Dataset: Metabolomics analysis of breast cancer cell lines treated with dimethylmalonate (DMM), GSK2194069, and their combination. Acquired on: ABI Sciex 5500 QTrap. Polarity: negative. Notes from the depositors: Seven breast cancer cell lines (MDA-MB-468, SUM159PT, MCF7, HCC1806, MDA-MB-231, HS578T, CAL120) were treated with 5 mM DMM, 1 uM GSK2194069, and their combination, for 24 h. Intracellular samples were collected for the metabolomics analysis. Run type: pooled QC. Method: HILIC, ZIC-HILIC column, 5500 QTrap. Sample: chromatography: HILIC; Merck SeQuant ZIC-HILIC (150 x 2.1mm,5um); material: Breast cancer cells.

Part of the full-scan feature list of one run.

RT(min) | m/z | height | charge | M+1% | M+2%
0.85 | 227.202 | 2.1e3 | - | - | -
1.30 | 255.230 | 6.5e4 | - | - | -
1.38 | 195.045 | 1.1e4 | - | - | -
1.38 | 253.217 | 5.3e3 | - | - | -
1.40 | 93.035 | 3.4e4 | - | - | -
1.44 | 227.202 | 1.6e4 | - | - | -
1.75 | 93.035 | 3.0e6 | - | - | -
1.75 | 195.045 | 1.9e6 | - | - | -
1.75 | 269.249 | 8.3e3 | - | - | -
2.66 | 88.052 | 3.0e5 | - | - | -
2.70 | 73.030 | 8.8e4 | - | - | -
2.72 | 93.035 | 3.6e3 | - | - | -
2.81 | 44.998 | 1.3e6 | - | - | -
3.47 | 59.014 | 8.7e5 | - | - | -
3.82 | 147.045 | 1.4e6 | - | - | -
4.10 | 78.960 | 1.0e2 | - | - | -
4.42 | 78.960 | 1.0e2 | - | - | -
4.68 | 408.011 | 5.3e2 | - | - | -
5.55 | 78.960 | 7.4e2 | - | - | -
5.63 | 120.012 | 2.7e4 | - | - | -
5.74 | 78.960 | 2.5e2 | - | - | -
5.88 | 79.957 | 1.0e3 | - | - | -
6.05 | 87.009 | 4.2e3 | - | - | -
6.12 | 88.040 | 2.3e4 | - | - | -
6.22 | 79.957 | 3.8e4 | - | - | -
6.22 | 120.012 | 3.8e4 | - | - | -
6.34 | 88.040 | 8.5e4 | - | - | -
6.36 | 102.056 | 1.6e6 | - | - | -
6.41 | 128.035 | 4.6e5 | - | - | -
6.60 | 115.004 | 1.7e5 | - | - | -
6.62 | 88.040 | 7.8e5 | - | - | -
6.67 | 71.014 | 4.4e4 | - | - | -
6.71 | 88.040 | 7.1e5 | - | - | -
6.71 | 115.004 | 1.6e5 | - | - | -
6.76 | 71.014 | 2.8e4 | - | - | -
6.86 | 99.009 | 3.4e3 | - | - | -
6.90 | 120.012 | 2.5e4 | - | - | -
6.92 | 73.033 | 2.2e4 | - | - | -
6.92 | 79.957 | 9.0e3 | - | - | -
6.92 | 71.014 | 4.3e3 | - | - | -
7.02 | 79.957 | 2.4e3 | - | - | -
7.17 | 408.011 | 1.2e2 | - | - | -
7.25 | 74.007 | 8.7e4 | - | - | -
7.25 | 79.957 | 2.4e3 | - | - | -
7.28 | 120.012 | 3.1e5 | - | - | -
7.32 | 120.012 | 2.0e4 | - | - | -
7.39 | 71.014 | 2.0e4 | - | - | -
7.74 | 115.004 | 1.0e4 | - | - | -
7.88 | 71.014 | 2.9e4 | - | - | -
8.07 | 71.014 | 2.4e4 | - | - | -
8.54 | 74.007 | 2.4e3 | - | - | -
8.59 | 111.009 | 1.0e4 | - | - | -
8.97 | 74.007 | 2.3e3 | - | - | -
9.09 | 74.007 | 1.5e3 | - | - | -
9.15 | 120.012 | 5.0e3 | - | - | -
10.57 | 173.009 | 1.7e3 | - | - | -
12.92 | 156.078 | 1.4e5 | - | - | -
12.94 | 131.083 | 2.3e6 | - | - | -
